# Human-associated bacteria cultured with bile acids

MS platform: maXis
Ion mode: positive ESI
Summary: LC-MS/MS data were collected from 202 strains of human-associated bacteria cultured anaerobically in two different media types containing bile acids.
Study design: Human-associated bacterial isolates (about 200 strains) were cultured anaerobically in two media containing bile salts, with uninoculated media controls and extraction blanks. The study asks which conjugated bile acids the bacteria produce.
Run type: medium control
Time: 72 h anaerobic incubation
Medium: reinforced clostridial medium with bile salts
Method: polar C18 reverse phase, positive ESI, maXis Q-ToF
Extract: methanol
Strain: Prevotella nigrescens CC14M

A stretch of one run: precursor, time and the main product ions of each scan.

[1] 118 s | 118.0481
89.0191:22 90.0271:25 91.0355:100 92.0373:12 103.0353:8 115.0365:5 116.0373:5 118.0483:42

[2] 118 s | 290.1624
84.0243:19 84.0606:24 86.0761:83 100.0625:8 110.0540:10 112.0713:16 113.0524:9 115.0342:8 120.0628:13 121.0461:7 123.0397:8 129.0888:18 131.0662:12 132.0860:45 137.0897:10 140.0638:12 141.0475:15 143.1012:100 144.1079:8 146.0116:11 146.0468:14 163.0851:7 169.0840:9 174.0101:17 188.0573:15 189.1138:16 190.1185:8 197.1577:8 199.0424:9 240.1186:11 244.1266:9 254.0948:7 257.1639:7 261.0452:32 279.0565:9 280.0536:10

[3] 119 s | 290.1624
81.0268:12 84.0259:24 84.0608:66 85.0540:14 86.0765:100 93.0457:10 110.0523:19 111.0508:11 112.0237:9 112.0606:14 117.0420:10 118.0694:9 127.0748:11 129.0866:64 131.0625:13 132.0851:72 136.0581:13 143.0504:9 143.1030:70 146.0417:17 147.0535:9 149.0474:10 156.0004:11 157.9919:10 159.0634:12 166.0793:12 172.0568:9 173.1120:15 174.0074:15 185.0020:11 188.0596:18 189.1079:22 201.0571:11 212.0240:10 215.1324:9 233.0506:19

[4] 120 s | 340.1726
84.0248:19 84.0631:12 86.0403:45 86.0767:46 102.0360:15 110.0524:100 111.0562:11 112.0691:14 115.0697:9 120.0643:44 127.0704:21 129.0871:12 130.0339:21 132.0646:21 141.0514:12 143.0660:12 147.0615:26 155.0750:33 158.0803:13 171.0619:13 175.1051:19 187.0593:12 188.0597:11 208.0693:11 226.1017:9 227.0918:35 244.1180:17 244.1528:14 249.0883:22 260.1258:14 266.1136:63 269.1206:10 282.1443:9 288.1002:26 305.1270:27 323.1393:55

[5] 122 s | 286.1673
84.0292:24 85.0083:27 86.0763:20 96.0641:13 110.0521:38 111.0653:19 112.0720:16 116.0532:35 120.0625:22 122.0756:12 125.0765:15 126.0213:13 127.0693:100 129.0849:71 137.0579:13 141.0334:13 143.1025:54 147.0998:23 148.0410:27 155.0661:31 159.0749:13 170.0564:14 171.0608:13 175.0989:15 176.1084:14 187.0998:17 188.0592:12 194.1179:13 195.0523:15 197.0784:12 210.0434:15 217.1423:14 224.1691:13 229.1397:35 261.0482:16 279.0595:21

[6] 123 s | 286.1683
82.0326:15 84.0252:16 84.0605:30 86.0744:16 91.0211:13 94.0500:11 96.0251:11 100.0409:10 109.0251:26 110.0528:44 110.0916:12 115.0390:10 115.0698:14 119.0291:15 127.0696:100 128.0517:11 129.0859:59 130.0902:10 136.0556:10 143.1026:27 156.0675:11 158.0773:17 167.0454:11 173.0779:15 183.1354:19 185.0679:14 186.0143:19 209.1663:11 211.0852:10 213.0767:10 215.9614:10 217.0513:10 229.1449:49 247.0315:11 264.1095:12 281.0653:11

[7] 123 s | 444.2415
84.0615:12 86.0765:35 101.0526:5 129.0860:6 130.0345:18 133.0446:14 147.0615:55 148.0639:6 157.0853:5 159.0601:6 165.0507:4 173.1152:29 185.1526:19 213.0757:23 227.0917:14 230.1029:100 231.1056:11 244.1195:93 245.1185:12

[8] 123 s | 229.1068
84.0252:33 86.0770:100 87.0812:4 113.0151:4 116.0539:90 138.0742:8 211.0949:4

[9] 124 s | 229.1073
84.0246:56 84.0614:4 86.0767:100 87.0803:6 116.0532:86 183.0969:8

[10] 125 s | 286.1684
82.0459:8 84.0601:26 85.0182:8 86.0759:52 100.0571:7 110.0555:27 111.0655:8 116.0558:8 119.0329:7 120.0573:8 127.0724:100 129.0850:29 132.0858:8 136.0404:7 146.0078:7 153.0522:13 153.1241:9 154.0633:15 155.0671:42 158.0745:12 158.1046:9 162.0607:11 163.0167:9 166.0983:9 171.1430:9 173.0778:11 174.0106:9 174.9480:7 185.1001:11 197.0918:11 210.8843:8 211.1364:9 229.1399:22 244.9957:8 258.9932:7 275.0777:12

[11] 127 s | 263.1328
84.0252:12 84.0603:9 86.0768:100 87.0808:8 104.0354:5 110.0540:9 120.0632:6 129.0852:7 130.0706:4 133.0146:9 147.0978:7 150.0429:9 157.1159:4 167.0686:10 195.0637:7 244.1545:7

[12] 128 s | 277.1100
78.9991:6 81.0369:6 84.0612:11 86.0769:51 91.0345:16 100.0023:69 110.0542:39 112.0039:52 112.0682:12 113.0767:6 114.0431:6 117.0415:7 120.0352:6 120.0639:100 121.0673:11 127.1087:7 130.0157:36 131.9702:7 136.0600:44 139.0849:6 142.0535:12 144.0889:9 146.0106:32 147.0341:11 149.0443:7 150.0749:9 158.0122:89 161.0572:6 162.0307:9 175.0758:23 186.1164:13 203.0703:9 205.0836:8 246.1628:6 259.1375:19 277.1095:9

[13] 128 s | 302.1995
84.0258:9 84.0627:8 86.0765:100 87.0795:8 98.0399:5 101.0534:6 110.0522:10 113.0541:8 115.0688:6 129.0843:12 138.0535:4 143.0640:6 145.0813:5 185.1241:4 189.1095:12 225.1120:5 254.1377:5

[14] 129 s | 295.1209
83.0285:5 84.0250:35 84.0593:8 86.0764:8 100.0023:7 102.0357:5 107.0287:6 108.0349:8 110.0533:16 120.0631:100 121.0682:11 129.0865:15 131.0331:5 140.0669:5 146.0098:6 156.0604:5 166.0718:23 182.1183:9 186.0808:7 187.0919:4 198.0721:6 222.0433:5 236.0605:4 258.1288:4 263.0822:4 268.1295:5 277.1094:7

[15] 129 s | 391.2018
86.0400:21 86.0766:27 96.0245:5 112.0200:5 120.0626:23 129.0909:8 138.0380:7 143.0703:6 150.0742:15 164.0928:33 165.0965:6 169.0841:6 170.1034:7 177.0889:16 182.1047:7 187.0574:8 189.0749:32 194.1056:6 196.1191:19 198.0992:13 210.1007:7 212.1162:36 216.1109:32 230.1286:100 231.1322:14 242.0915:9 263.1678:21 291.1587:5 307.1588:28 308.1598:7 309.1747:66 310.1803:9 337.1729:7 339.1856:17 355.1844:25 357.1936:16

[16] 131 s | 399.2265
82.0438:18 84.0599:46 85.0556:16 86.0761:67 102.0359:19 110.0526:55 112.0697:34 115.0701:35 116.0531:42 120.0655:34 127.0694:34 129.0849:56 133.0780:19 141.0556:25 143.1040:22 155.0651:44 157.0810:41 158.0809:45 168.0970:18 175.1038:51 183.1328:15 185.0816:21 188.0579:46 197.1160:75 211.1292:20 212.0934:16 215.1278:29 241.1214:16 244.1158:100 245.1202:21 268.1227:18 271.1660:27 279.1367:18 285.0742:17 381.2133:21 382.2065:16

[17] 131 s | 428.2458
84.0250:21 84.0607:21 86.0390:7 86.0764:39 95.0390:6 101.0533:10 110.0476:6 114.0492:40 115.0709:6 120.0631:10 127.0701:9 129.0850:22 130.0342:17 131.1039:7 132.0680:7 136.0598:5 138.0468:7 147.0610:42 152.0337:6 155.0668:11 156.0167:5 157.1181:31 166.0711:5 172.1038:5 173.1158:15 186.1178:6 187.0998:6 196.0575:6 203.0925:7 215.1256:5 218.0938:6 227.0902:12 240.1224:6 244.1184:100 245.1253:11 312.0897:6

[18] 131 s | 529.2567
87.0371:21 110.0535:34 112.0682:24 115.0718:43 116.0562:23 127.0687:20 129.0834:43 141.0475:18 155.0662:37 159.0591:20 166.0726:17 171.0619:22 171.1769:18 173.1127:32 187.0943:100 188.0972:31 199.0991:18 201.1158:17 203.0929:21 216.0884:29 217.0708:21 226.1071:39 230.1414:17 244.1194:76 317.0732:18 331.1502:35 339.1542:18 343.1843:21 343.2273:19 387.1439:24 433.6515:19 454.2039:18 460.0730:19 469.2082:19 511.2577:22 513.1223:17

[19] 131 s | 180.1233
84.0265:4 84.0610:100 85.0630:5 86.0762:12 91.0311:6 96.9541:6 97.9493:10 98.9388:7 113.9472:15 118.9026:11 122.9352:7 123.0286:5 124.0947:6 130.9569:9 131.9599:4 137.0118:6 138.1108:6 139.0704:8 141.9396:4 147.1008:6 149.0940:7 153.0396:9 159.9574:5 165.1255:5 177.0962:7

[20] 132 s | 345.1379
84.0256:14 84.0593:14 86.0773:7 91.0352:10 101.0544:8 106.0322:5 110.0532:22 113.0521:8 114.0862:5 116.0527:20 119.0309:17 120.0667:8 129.0841:15 130.0461:19 132.0603:7 136.0591:100 137.0633:6 143.1062:10 152.0483:6 153.0491:10 155.0689:21 157.0820:16 157.1182:7 169.0888:11 170.0484:13 176.1011:5 205.0926:5 222.1254:6 224.0903:5 230.0984:7 282.1449:8 284.1295:41 285.1304:6 309.1384:5 326.1561:9 343.1813:7

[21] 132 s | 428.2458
84.0622:5 86.0766:14 110.0537:7 114.0490:10 120.0634:4 129.0856:7 130.0337:25 147.0622:47 157.1178:13 226.1080:5 227.0913:10 228.0923:5 244.1185:100 245.1189:11 345.1350:5

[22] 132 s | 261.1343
78.9799:4 80.0295:7 84.0245:50 84.0611:42 86.0771:100 98.0395:5 102.0364:6 104.0345:9 110.0526:9 111.0357:6 114.0764:5 115.0681:4 120.0630:6 129.0848:14 130.0338:10 130.0744:5 132.0443:4 132.0679:4 132.0866:4 133.0147:7 138.0446:4 142.0152:5 144.0627:5 147.0980:6 150.0422:7 166.0708:4 167.0659:14 169.0745:5 170.0484:5 195.0632:9 198.1008:11 199.0780:7 244.1544:4

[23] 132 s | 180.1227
80.0396:5 84.0218:6 84.0602:100 84.9429:12 110.0393:6 110.0613:10 113.9461:7 113.9617:7 114.9212:10 115.9595:6 122.0857:4 123.0250:5 124.0345:6 129.0872:9 130.0663:12 131.9561:13 132.0410:8 136.0327:5 136.0613:5 136.0858:4 137.0901:7 139.0048:6 149.1006:6 150.0217:7 151.1019:7 154.1251:7 154.9175:6 164.0898:5 165.9857:5 173.9564:7

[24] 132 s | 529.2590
81.0141:20 86.0398:20 86.0761:17 102.0354:33 110.0541:34 115.0705:35 116.0657:19 127.0681:40 129.0875:55 136.0602:24 138.0506:19 155.0648:35 159.0628:35 169.0833:25 173.1145:18 187.0583:64 187.0949:100 188.0604:20 209.0759:20 211.1006:18 226.1106:58 240.1240:18 241.0264:23 244.1191:39 254.1369:22 269.1183:25 284.1550:21 285.1515:36 314.1335:18 331.1497:43 357.2076:17 403.4487:17 405.2229:17 416.1775:18 457.1232:17 527.2628:17

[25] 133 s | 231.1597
84.0245:36 84.0602:8 86.0769:87 87.0826:5 110.0527:6 116.0532:100 117.0555:6 118.0688:5 120.0630:5 129.0841:4 132.0860:5

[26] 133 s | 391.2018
81.0140:4 84.0611:11 86.0404:8 86.0758:18 102.0369:4 110.0536:6 120.0631:9 128.0897:6 129.0846:10 150.0769:5 164.0931:20 167.0723:4 170.1008:4 177.0915:4 184.0815:5 189.0749:11 194.1039:11 196.1218:5 212.1172:20 213.1236:5 216.1120:7 229.1434:7 230.1284:100 231.1313:10 242.0903:5 263.1703:4 307.1578:21 309.1735:26 339.1833:6 355.1808:17 356.1819:5 357.1904:6

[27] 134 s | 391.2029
84.0247:8 84.0610:6 86.0400:6 86.0765:11 110.0543:9 116.0534:15 120.0634:8 128.0908:6 129.0857:7 132.0835:4 140.0913:4 150.0761:6 164.0929:18 177.0873:6 184.0814:8 189.0749:7 196.0840:5 198.1016:6 212.1161:19 216.1088:6 229.1460:5 230.1274:100 231.1298:15 242.0902:9 248.1413:5 307.1573:31 308.1656:4 309.1726:28 337.1670:7 339.1833:5 355.1777:17 357.1941:5 373.1879:4

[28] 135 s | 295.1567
83.0401:9 84.0232:12 84.0604:35 86.0766:68 87.0817:9 91.0333:7 95.0428:7 110.0521:30 112.0678:9 119.0322:7 120.0636:100 129.0864:11 130.0345:9 131.1021:6 136.0295:6 136.0614:24 137.0671:7 146.0122:8 156.0602:11 158.0408:8 165.0418:15 166.0712:15 172.0272:14 173.1162:6 174.0059:6 176.1009:8 177.0838:8 182.0675:14 195.1121:6 208.1033:7 213.0431:6 230.1257:14 231.1124:7 232.0628:7 244.1572:6 277.1094:7

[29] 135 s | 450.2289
84.0250:14 84.0616:15 86.0422:15 86.0771:13 102.0370:9 110.0531:21 112.0673:15 115.0691:12 120.0637:16 129.0849:21 138.0386:19 141.0867:9 143.0701:8 145.0462:13 155.0660:11 159.0648:8 171.0636:20 173.0758:8 177.0549:9 189.0752:14 205.0854:12 223.0616:8 225.1052:15 226.1112:9 253.1044:9 261.1063:11 266.0992:8 266.1199:8 267.1046:9 301.1579:8 322.1655:38 323.1671:14 405.2094:45 406.2040:18 433.2032:8 450.2296:100

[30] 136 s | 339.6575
84.0242:7 84.0606:14 86.0401:32 86.0774:4 110.0523:11 112.0689:5 115.0676:5 116.0533:7 120.0640:100 121.0675:8 127.0701:5 129.0858:13 130.0835:5 136.0623:4 141.0514:4 143.0658:11 147.0977:7 158.0783:12 171.0621:6 175.1047:20 177.0888:54 178.0912:10 205.0885:4 244.1586:8 266.1137:12 269.1183:5 284.1332:4 300.1101:9 323.1427:6 326.1392:12

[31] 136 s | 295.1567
84.0249:11 84.0603:23 86.0763:100 87.0793:11 100.0032:4 102.0397:4 110.0527:27 115.0664:7 119.0323:8 120.0632:36 127.0661:4 129.0867:20 130.0339:7 130.0688:5 136.0585:20 137.0616:5 156.0568:5 158.0768:5 165.0388:6 166.0734:21 182.0653:5 231.1145:5 252.0830:5

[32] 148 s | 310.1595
84.0607:16 86.0768:12 100.0025:5 104.0346:36 110.0528:8 116.0535:6 120.0637:17 129.0860:30 130.0705:7 146.0139:6 147.0979:22 217.1215:29 218.1264:5 226.1449:10 244.1557:100 245.1182:13 245.1576:12 251.1114:5 300.1626:5

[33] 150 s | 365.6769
84.0618:40 86.0763:81 102.0377:18 104.0354:19 110.0545:73 112.0692:36 116.0518:55 120.0634:81 129.0865:97 130.0698:17 132.0870:21 136.0595:100 137.0639:18 156.0591:28 157.0795:29 167.0721:54 169.1198:27 176.0975:28 183.1365:19 187.1368:24 188.0603:34 199.1671:20 205.0867:21 207.0984:22 217.1230:18 226.1455:30 227.0978:18 231.1282:19 237.1256:22 241.1419:21 244.1558:74 272.1293:30 273.1297:20 274.1153:19 315.1699:21 340.1155:22

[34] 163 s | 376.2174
86.0768:39 103.0373:4 104.0339:5 110.0537:12 120.0638:79 132.0881:6 166.0731:7 167.0694:6 169.1180:7 183.1360:22 185.0793:6 188.0582:7 211.1307:6 217.1231:14 218.1285:5 223.1459:8 229.1435:100 230.1457:12 245.1178:5 263.1302:10

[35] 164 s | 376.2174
86.0769:36 103.0358:6 110.0547:7 116.0548:4 120.0639:78 121.0669:7 159.0772:5 169.1196:5 183.1362:20 185.1514:15 217.1229:10 223.1446:5 229.1440:100 230.1458:12

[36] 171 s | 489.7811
86.0768:23 115.0684:5 116.0534:10 120.0633:5 129.0862:6 134.0533:5 136.0604:6 167.0682:5 173.1146:51 174.1157:6 198.1102:5 201.1104:7 226.1086:37 227.1037:5 229.1439:100 230.1482:7 243.1004:8 245.1157:7 312.1574:4 326.2001:60 327.2039:8 340.1551:59 341.1571:16 408.2173:4 425.2487:18 426.2547:5 437.2114:4 453.2411:35 454.2440:11

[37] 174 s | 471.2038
84.0253:24 86.0773:35 110.0522:15 115.0714:7 116.0525:25 120.0635:43 129.0490:12 145.0810:10 157.0820:10 159.0619:11 167.0682:10 171.0643:35 183.1353:20 185.0816:10 189.0717:14 199.0564:11 201.1100:14 207.0984:9 211.1310:12 212.0899:14 217.0718:25 217.1208:15 229.1057:7 229.1435:100 230.1470:15 237.1242:6 245.1177:10 263.1350:11 309.1393:6 314.1380:7 340.1383:7 341.1327:7 364.1095:9 376.2170:7 382.1191:16 430.1394:15

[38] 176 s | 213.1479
81.0491:13 84.0610:29 86.0392:5 86.0764:60 87.0787:5 97.0651:5 98.0421:5 98.0801:12 100.0569:10 113.0165:14 114.0308:5 114.0756:24 131.9122:5 140.1275:100 141.1308:18 153.0835:4 156.0759:4 167.1040:5 168.1251:19 169.1251:6 170.0885:8 185.1493:29 194.1011:5 211.1283:7 213.1454:15

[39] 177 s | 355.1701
84.0602:28 120.0636:71 132.0877:36 171.1347:70 177.0875:43 197.1183:35 234.0786:27 235.1005:47 242.1059:44 287.0906:27 297.1467:30 300.0837:45 305.1485:36 318.0986:30 320.1329:35 332.0918:35 338.6767:33 346.1565:30 346.6679:100 347.1682:59 348.0740:27 349.0907:32 352.6564:37

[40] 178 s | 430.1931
84.0253:8 86.0764:8 110.0537:5 116.0534:7 120.0642:9 129.0857:6 130.0330:7 136.0585:5 141.0834:7 157.1186:7 183.1364:9 185.1152:5 188.0565:14 199.1703:9 205.0928:8 243.1151:5 261.1196:6 270.1239:5 278.1436:7 286.1371:5 287.1482:9 303.1631:5 310.1513:32 316.1321:9 330.1280:14 357.1865:5 365.6661:7 371.6638:7 380.6586:100 381.1606:40 381.6583:8 393.0997:5 407.1917:10 408.1884:7 423.1873:8 430.1920:44
